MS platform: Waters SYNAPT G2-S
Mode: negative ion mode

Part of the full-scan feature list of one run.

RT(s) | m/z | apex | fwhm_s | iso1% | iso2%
683 | 292.203 | 8.1e2 | 21 | - | -
683 | 825.458 | 7.6e2 | 10 | - | -
683 | 697.478 | 7.2e2 | 29 | - | -
683 | 422.275 | 6.9e2 | 19 | - | -
683 | 255.233 | 6.8e2 | 12 | - | -
683 | 806.528 | 6.3e2 | 13 | - | -
683 | 801.566 | 6.2e2 | 16 | - | -
683 | 903.510 | 6.1e2 | 10 | - | -
683 | 825.442 | 5.8e2 | 23 | - | -
683 | 803.569 | 5.7e2 | 8 | - | -
683 | 800.430 | 5.5e2 | 10 | - | -
683 | 578.216 | 5.5e2 | 15 | - | -
683 | 605.373 | 5.4e2 | 10 | - | -
683 | 908.534 | 5.2e2 | 6 | - | -
683 | 870.437 | 4.8e2 | 15 | - | -
684 | 467.317 | 2.1e3 | 9 | - | -
684 | 862.430 | 1.7e3 | 36 | - | -
684 | 566.344 | 1.3e3 | 9 | - | -
684 | 800.466 | 1.1e3 | 15 | - | -
684 | 562.244 | 1.1e3 | 4 | - | -
684 | 823.543 | 9.6e2 | 24 | - | -
684 | 307.194 | 9.6e2 | 30 | - | -
684 | 870.533 | 8.6e2 | 11 | - | -
684 | 791.482 | 8.5e2 | 16 | - | -
684 | 281.249 | 8.5e2 | 25 | - | -
684 | 829.489 | 8.0e2 | 10 | - | -
684 | 686.400 | 7.0e2 | 7 | - | -
684 | 321.210 | 6.2e2 | 24 | - | -
684 | 606.376 | 6.1e2 | 39 | - | -
684 | 768.499 | 5.6e2 | 6 | - | -
684 | 813.531 | 5.4e2 | 17 | - | -
684 | 743.483 | 5.0e2 | 5 | - | -
684 | 719.479 | 4.8e2 | 15 | - | -
684 | 646.408 | 4.8e2 | 18 | - | -
684 | 806.486 | 4.8e2 | 13 | - | -
687 | 780.551 | 5.5e2 | 24 | - | -
687 | 746.420 | 4.2e2 | 9 | - | -
688 | 693.425 | 4.2e2 | 17 | - | -
689 | 845.521 | 8.0e2 | 9 | - | -
689 | 605.366 | 5.2e2 | 9 | - | -
